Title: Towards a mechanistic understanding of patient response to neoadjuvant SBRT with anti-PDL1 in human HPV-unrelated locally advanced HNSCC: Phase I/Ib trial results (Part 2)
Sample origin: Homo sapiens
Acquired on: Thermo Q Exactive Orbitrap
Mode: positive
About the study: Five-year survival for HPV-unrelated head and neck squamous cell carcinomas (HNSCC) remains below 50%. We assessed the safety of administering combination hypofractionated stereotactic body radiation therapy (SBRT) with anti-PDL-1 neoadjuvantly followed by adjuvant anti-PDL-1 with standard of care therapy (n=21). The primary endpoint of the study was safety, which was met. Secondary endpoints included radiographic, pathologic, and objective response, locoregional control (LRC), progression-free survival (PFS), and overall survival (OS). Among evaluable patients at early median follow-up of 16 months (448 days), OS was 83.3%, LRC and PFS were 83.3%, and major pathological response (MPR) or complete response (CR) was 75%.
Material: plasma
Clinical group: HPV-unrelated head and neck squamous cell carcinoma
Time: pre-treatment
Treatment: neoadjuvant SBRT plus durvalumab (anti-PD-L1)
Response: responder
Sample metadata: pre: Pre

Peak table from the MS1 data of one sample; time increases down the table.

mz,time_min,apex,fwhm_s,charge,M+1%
150.103,3.66,4.2e3,3,-,-
160.074,3.66,4.2e3,5,-,-
172.152,3.66,3.9e3,20,-,-
747.512,3.66,3.7e3,7,-,-
753.557,3.66,2.6e3,11,-,-
716.522,3.66,2.6e3,5,-,-
494.324,3.66,2.4e3,4,-,-
116.071,3.66,2.4e3,15,-,-
797.588,3.66,2.3e3,7,-,-
133.063,3.66,2.2e3,13,-,-
158.986,3.66,2.2e3,13,-,-
103.075,3.66,2.1e3,7,-,-
782.060,3.66,2.1e3,5,-,-
760.639,3.66,1.9e3,7,-,-
228.232,3.66,1.8e3,4,-,-
213.142,3.66,1.7e3,4,-,-
184.112,3.66,1.6e3,5,-,-
144.102,3.66,1.4e3,7,-,-
175.098,3.68,7.4e3,5,-,-
795.068,3.68,4.3e3,4,-,-
757.621,3.68,2.5e3,7,-,-
735.572,3.68,2.3e3,14,-,-
256.152,3.68,2.2e3,5,-,-
207.124,3.68,2.0e3,4,-,-
808.639,3.68,1.9e3,4,-,-
355.281,3.68,1.7e3,4,-,-
139.915,3.68,6.3e3,5,-,-
772.584,3.68,1.9e3,13,-,-
807.068,3.68,1.9e3,6,-,-
104.024,3.68,1.7e3,3,-,-
130.095,3.69,3.5e3,8,-,-
865.528,3.69,3.0e3,6,-,-
600.280,3.69,2.8e3,8,-,-
862.509,3.69,2.2e3,5,-,-
781.618,3.69,2.0e3,3,-,-
281.164,3.70,1.2e4,47,-,-
617.475,3.70,5.7e3,4,-,-
839.512,3.70,5.4e3,6,-,-
772.524,3.70,4.7e3,6,-,-
222.052,3.70,2.3e3,6,-,-
896.468,3.70,2.2e3,3,-,-
585.270,3.71,1.1e5,3,1,34
629.234,3.71,3.6e4,3,1,35
179.933,3.71,1.4e4,7,-,-
584.262,3.71,1.3e4,3,-,-
607.252,3.71,1.2e4,3,1,28
88.068,3.71,1.1e4,7,-,-
299.138,3.71,1.1e4,3,-,-
254.823,3.71,7.8e3,5,-,-
867.543,3.71,5.0e3,4,-,-
123.971,3.72,3.9e4,7,-,-
98.071,3.72,1.4e4,4,-,-
181.930,3.72,1.1e4,6,-,-
163.001,3.72,8.0e3,7,-,-
687.193,3.72,5.5e3,3,-,-
200.859,3.72,4.0e3,6,-,-
142.901,3.72,3.5e3,4,-,-
164.998,3.72,3.5e3,7,-,-
183.927,3.72,2.0e3,5,-,-
140.903,3.73,1.8e4,6,-,-
185.115,3.73,1.4e4,7,-,-
256.820,3.73,7.2e3,5,-,-
840.522,3.73,5.6e3,7,-,-
264.852,3.73,5.3e3,3,-,-
123.092,3.73,4.9e3,5,-,-
106.001,3.73,4.6e3,7,-,-
461.323,3.73,3.6e3,2,-,-
120.102,3.73,3.5e3,4,-,-
864.521,3.73,3.3e3,5,-,-
115.087,3.73,3.2e3,17,-,-
225.881,3.73,3.2e3,4,-,-
842.523,3.73,2.7e3,3,-,-
144.113,3.73,2.6e3,3,-,-
519.401,3.73,2.6e3,3,-,-
729.159,3.73,2.2e3,2,-,-
103.955,3.74,2.7e5,4,1,2
74.096,3.74,2.6e5,7,1,4
158.964,3.74,1.3e5,3,1,3
121.974,3.74,1.3e5,7,-,-
226.951,3.74,1.2e5,3,-,-
216.922,3.74,1.2e5,3,-,-
153.139,3.74,1.1e5,3,1,9
88.112,3.74,9.9e4,4,1,5
247.166,3.74,6.8e4,4,1,12
150.128,3.74,5.0e4,3,1,11
203.933,3.74,4.2e4,4,-,-
148.935,3.74,3.7e4,3,-,-
162.907,3.74,3.3e4,4,-,-
138.906,3.74,3.3e4,5,-,-
218.920,3.74,3.2e4,3,-,-
86.096,3.74,3.0e4,4,-,-
206.894,3.74,2.9e4,4,-,-
121.966,3.74,2.8e4,4,-,-
147.977,3.74,2.8e4,4,-,-
184.889,3.74,1.9e4,3,-,-
231.928,3.74,1.9e4,3,-,-
196.865,3.74,1.7e4,5,-,-
208.891,3.74,1.5e4,4,-,-
294.938,3.74,1.5e4,3,-,-
198.862,3.74,1.5e4,6,-,-
118.122,3.74,1.4e4,4,-,-
194.117,3.74,1.3e4,4,-,-
306.819,3.74,1.3e4,4,-,-
165.925,3.74,1.2e4,4,-,-
130.159,3.74,1.2e4,6,-,-
838.509,3.74,1.2e4,7,-,-
352.897,3.74,1.1e4,2,-,-
123.964,3.74,1.0e4,4,-,-
262.180,3.74,9.9e3,2,-,-
150.932,3.74,9.6e3,4,-,-
176.143,3.74,9.4e3,3,-,-
308.816,3.74,9.3e3,4,-,-
274.881,3.74,9.2e3,3,-,-
243.941,3.74,8.8e3,3,-,-
362.926,3.74,8.6e3,2,-,-
276.878,3.74,8.0e3,2,-,-
111.092,3.74,7.9e3,4,-,-
160.996,3.74,7.0e3,3,-,-
866.540,3.74,6.9e3,7,-,-
141.102,3.74,6.8e3,4,-,-
248.056,3.74,6.7e3,3,-,-
236.998,3.74,6.6e3,6,-,-
342.868,3.74,6.0e3,2,-,-
137.096,3.74,6.0e3,3,-,-
116.107,3.74,5.7e3,17,-,-
171.185,3.74,5.6e3,3,-,-
248.860,3.74,5.5e3,3,-,-
116.143,3.74,5.5e3,5,-,-
230.894,3.74,5.4e3,2,-,-
278.824,3.74,5.3e3,3,-,-
148.112,3.74,5.2e3,3,-,-
192.138,3.74,5.0e3,3,-,-
225.915,3.74,4.9e3,3,-,-
233.913,3.74,4.6e3,3,-,-
122.924,3.74,4.5e3,3,-,-
252.876,3.74,4.5e3,3,-,-
174.128,3.74,4.5e3,7,-,-
833.649,3.74,4.5e3,3,-,-
430.913,3.74,4.3e3,2,-,-
135.003,3.74,4.3e3,4,-,-
258.817,3.74,4.0e3,4,-,-
334.836,3.74,3.9e3,2,-,-
244.960,3.74,3.9e3,4,-,-
280.821,3.74,3.8e3,3,-,-
214.836,3.74,3.7e3,3,-,-
224.865,3.74,3.7e3,2,-,-
453.333,3.74,3.7e3,4,-,-
189.962,3.74,3.6e3,4,-,-
258.889,3.74,3.5e3,3,-,-
750.406,3.74,3.5e3,3,-,-
171.943,3.74,3.4e3,3,-,-
850.553,3.74,3.4e3,3,-,-
163.907,3.74,3.4e3,3,-,-
132.987,3.74,3.3e3,2,-,-
318.845,3.74,3.3e3,3,-,-
204.934,3.74,3.3e3,5,-,-
281.842,3.74,3.1e3,4,-,-
312.782,3.74,3.1e3,4,-,-
282.168,3.74,2.8e3,7,-,-
261.892,3.74,2.7e3,5,-,-
201.939,3.74,2.3e3,3,-,-
751.573,3.74,2.0e3,4,-,-
178.123,3.74,2.0e3,5,-,-
152.118,3.74,1.9e3,4,-,-
90.977,3.74,3.0e5,4,-,-
89.068,3.74,1.6e5,8,1,5
82.945,3.74,1.1e5,6,-,-
132.003,3.74,1.1e5,4,1,3
69.045,3.74,1.0e5,3,-,-
107.967,3.74,4.5e4,4,-,-
96.922,3.74,3.7e4,4,-,-
148.993,3.74,2.7e4,4,-,-
122.096,3.74,2.6e4,4,1,10
194.154,3.74,1.6e4,5,-,-
242.925,3.74,1.6e4,3,-,-
136.112,3.74,1.5e4,4,-,-
232.896,3.74,1.5e4,3,-,-
98.919,3.74,1.1e4,4,-,-
128.143,3.74,1.0e4,2,-,-
190.902,3.74,9.7e3,4,-,-
184.170,3.74,9.5e3,2,-,-
220.865,3.74,8.3e3,3,-,-
165.113,3.74,8.1e3,3,-,-
274.274,3.74,7.8e3,3,-,-
174.938,3.74,7.7e3,3,-,-
354.285,3.74,7.3e3,5,-,-
234.894,3.74,7.2e3,2,-,-
242.847,3.74,6.9e3,3,-,-
848.538,3.74,6.8e3,3,1,55
108.081,3.74,6.7e3,2,-,-
116.082,3.74,6.4e3,4,-,-
123.941,3.74,5.8e3,3,-,-
178.881,3.74,5.2e3,3,-,-
65.019,3.74,5.0e3,7,-,-
222.868,3.74,4.8e3,2,-,-
90.091,3.74,4.6e3,6,-,-
210.978,3.74,4.5e3,3,-,-
184.133,3.74,4.4e3,3,-,-
142.123,3.74,3.9e3,2,-,-
137.948,3.74,3.9e3,3,-,-
87.092,3.74,3.2e3,8,-,-
210.888,3.74,3.2e3,3,-,-
154.880,3.74,2.7e3,7,-,-
258.980,3.74,2.2e3,5,-,-
125.084,3.74,1.8e3,6,-,-
780.551,3.75,1.0e5,3,1,48
304.299,3.75,8.1e4,2,1,23
140.068,3.75,6.9e4,1,-,-
230.248,3.75,6.6e4,2,-,-
725.556,3.75,4.9e4,3,1,39
332.331,3.75,4.5e4,2,1,26
258.279,3.75,3.9e4,1,-,-
804.551,3.75,2.6e4,3,1,46
173.201,3.75,2.5e4,3,-,-
832.582,3.75,2.2e4,3,-,-
88.076,3.75,2.1e4,11,-,-
830.566,3.75,1.8e4,3,-,-
94.065,3.75,1.6e4,2,-,-
834.597,3.75,1.2e4,3,-,-
828.550,3.75,1.0e4,2,-,-
79.990,3.75,1.0e4,3,-,-
106.039,3.75,9.3e3,5,-,-
227.154,3.75,9.2e3,2,-,-
226.216,3.75,9.0e3,2,-,-
788.557,3.75,8.1e3,2,-,-
754.535,3.75,7.9e3,3,-,-
173.078,3.75,7.9e3,7,-,-
778.534,3.75,5.7e3,3,-,-
250.177,3.75,5.6e3,6,-,-
112.896,3.75,5.6e3,3,-,-
359.240,3.75,5.4e3,9,-,-
708.263,3.75,5.0e3,3,-,-
794.565,3.75,5.0e3,3,-,-
783.515,3.75,4.8e3,5,-,-
182.154,3.75,4.5e3,4,-,-
790.571,3.75,4.5e3,3,-,-
836.668,3.75,4.3e3,8,-,-
784.518,3.75,3.9e3,3,-,-
814.571,3.75,2.9e3,5,-,-
796.074,3.75,2.8e3,4,-,-
145.170,3.76,1.9e5,2,-,-
100.112,3.76,9.8e4,2,-,-
542.321,3.76,2.9e4,3,-,-
284.331,3.76,2.8e4,2,-,-
519.324,3.76,2.1e4,2,-,-
125.082,3.76,1.3e4,3,-,-
504.305,3.76,9.7e3,6,-,-
768.588,3.76,8.4e3,2,-,-
768.552,3.76,7.4e3,3,-,-
732.609,3.76,5.5e3,1,-,-
192.061,3.78,1.0e5,2,-,-
94.545,3.79,3.1e5,2,-,-
341.923,3.79,2.1e5,3,-,-
701.559,3.79,1.8e5,2,-,-
116.517,3.79,1.7e5,4,-,-
343.924,3.79,1.6e5,2,-,-
113.518,3.79,1.5e5,1,-,-
104.030,3.79,1.5e5,2,-,-
73.532,3.79,1.5e5,4,-,-
123.049,3.79,1.4e5,2,-,-
288.159,3.79,1.4e5,1,-,-
336.909,3.79,1.0e5,2,-,-
315.929,3.79,1.0e5,3,-,-
130.035,3.79,9.6e4,6,-,-
219.032,3.79,8.6e4,2,-,-
162.993,3.79,8.4e4,2,-,-
354.932,3.80,3.2e5,2,-,-
288.633,3.80,3.2e5,2,-,-
317.659,3.80,3.2e5,2,-,-
133.993,3.80,3.1e5,17,-,-
343.285,3.80,3.1e5,2,-,-
208.039,3.80,3.0e5,3,-,-
82.537,3.80,2.9e5,2,-,-
288.641,3.80,2.9e5,4,-,-
142.984,3.80,2.8e5,10,-,-
221.994,3.80,2.7e5,7,-,-
115.516,3.80,2.6e5,5,-,-
204.020,3.80,2.6e5,2,-,-
211.010,3.80,2.5e5,6,-,-
401.763,3.80,2.4e5,1,2,44
100.956,3.80,2.4e5,15,-,-
180.044,3.80,2.4e5,5,-,-
813.683,3.80,2.3e5,2,1,51
806.568,3.80,2.2e5,2,-,-
104.008,3.80,2.2e5,5,-,-
167.986,3.80,2.1e5,5,-,-
145.981,3.80,2.1e5,9,-,-
185.989,3.80,2.0e5,2,-,-
124.041,3.80,2.0e5,3,-,-
407.755,3.80,1.9e5,5,-,-
810.600,3.80,1.9e5,3,-,-
94.547,3.80,1.9e5,3,-,-
811.668,3.80,1.8e5,2,-,-
298.144,3.80,1.8e5,2,-,-
240.099,3.80,1.7e5,2,-,-
86.559,3.80,1.7e5,4,-,-
134.530,3.80,1.7e5,4,-,-
731.605,3.80,1.7e5,2,-,-
125.038,3.80,1.6e5,3,-,-
785.652,3.80,1.6e5,2,-,-
184.073,3.80,1.6e5,3,-,-
122.964,3.80,1.6e5,4,-,-
186.943,3.80,1.5e5,6,-,-
179.991,3.80,1.5e5,6,-,-
326.880,3.80,1.4e5,6,-,-
546.354,3.80,1.4e5,4,-,-
186.000,3.80,1.4e5,3,-,-
421.265,3.80,1.4e5,4,-,-
808.584,3.80,1.4e5,4,1,64
104.955,3.80,1.3e5,3,-,-
150.988,3.80,1.3e5,4,-,-
121.023,3.80,1.3e5,2,-,-
378.242,3.80,1.2e5,5,-,-
141.951,3.80,1.2e5,8,-,-
152.047,3.80,1.1e5,5,-,-
478.329,3.80,1.1e5,2,-,-
95.003,3.80,1.1e5,5,-,-
732.553,3.80,1.1e5,2,-,-
99.531,3.80,1.1e5,4,-,-
125.956,3.80,1.1e5,4,-,-
239.117,3.80,1.1e5,6,-,-
328.878,3.80,1.0e5,3,-,-
223.014,3.80,9.9e4,3,-,-
331.675,3.80,9.8e4,2,-,-
138.541,3.80,9.5e4,2,-,-
130.958,3.80,8.8e4,3,-,-
280.171,3.80,7.8e4,2,-,-
161.995,3.80,2.1e5,3,-,-
131.021,3.80,1.7e5,6,-,-
142.967,3.80,1.3e5,2,-,-
204.010,3.80,1.2e5,11,-,-
123.955,3.80,9.9e4,4,-,-
675.543,3.80,8.2e4,2,-,-
811.603,3.81,2.3e5,2,1,55
103.011,3.81,1.5e5,6,-,-
310.161,3.82,2.5e5,5,-,-
420.763,3.82,2.4e5,5,-,-
225.972,3.82,2.3e5,5,-,-
132.056,3.82,1.3e5,9,-,-
210.016,3.82,1.1e5,6,-,-
133.063,3.82,1.1e5,6,-,-
187.007,3.82,9.5e4,8,-,-
481.981,3.82,2.9e5,14,-,-
142.987,3.82,2.9e5,11,-,-
288.134,3.82,1.4e5,3,-,-
483.981,3.82,1.2e5,5,-,-
432.763,3.82,9.2e4,3,-,-
525.008,3.83,2.6e5,5,-,-
401.263,3.83,2.3e5,5,-,-
96.515,3.83,1.5e5,12,-,-
183.985,3.83,1.4e5,4,-,-
380.255,3.83,1.2e5,8,-,-
146.989,3.83,1.2e5,12,-,-
202.509,3.83,1.1e5,4,-,-
141.921,3.83,9.2e4,5,-,-
105.963,3.83,9.1e4,4,-,-
121.958,3.83,1.5e5,7,-,-
108.523,3.83,1.4e5,4,-,-
367.991,3.83,1.0e5,6,-,-
419.755,3.84,1.2e5,5,-,-
129.524,3.84,1.2e5,10,-,-
489.958,3.84,1.1e5,8,-,-
94.005,3.84,1.1e5,5,-,-
70.991,3.84,1.1e5,10,-,-
381.985,3.84,1.0e5,6,-,-
183.948,3.84,9.1e4,4,-,-
108.524,3.84,7.5e4,4,-,-
149.953,3.85,2.9e5,15,-,-
92.503,3.85,2.1e5,3,-,-
95.060,3.85,1.5e5,13,-,-
177.087,3.85,1.4e5,10,-,-
88.112,3.85,1.2e5,11,-,-
215.127,3.85,1.1e5,7,-,-
141.989,3.85,2.9e5,14,-,-
344.014,3.85,2.5e5,6,-,-
132.032,3.85,2.5e5,3,-,-
484.979,3.85,2.0e5,7,-,-
302.019,3.85,1.5e5,10,-,-
418.747,3.85,1.3e5,7,-,-
121.023,3.85,1.1e5,2,-,-
187.096,3.85,8.4e4,2,-,-
219.499,3.85,7.6e4,3,-,-
153.948,3.86,1.1e5,13,-,-
342.014,3.86,9.4e4,7,-,-
327.932,3.86,6.6e4,3,-,-
70.492,3.86,2.4e5,13,-,-
118.028,3.86,2.3e5,4,-,-
145.954,3.86,1.0e5,2,-,-
92.005,3.86,1.0e5,6,-,-
324.882,3.86,7.6e4,5,-,-
209.018,3.87,1.8e5,6,-,-
329.030,3.87,9.7e4,4,-,-
102.535,3.87,2.3e5,4,-,-
191.982,3.88,1.2e5,12,-,-
72.937,3.89,2.0e5,6,-,-
131.023,3.89,1.4e5,10,-,-
134.928,3.89,1.0e5,8,-,-
132.102,3.89,5.8e4,2,-,-
202.973,3.89,3.1e5,6,-,-
328.878,3.89,7.8e4,7,-,-
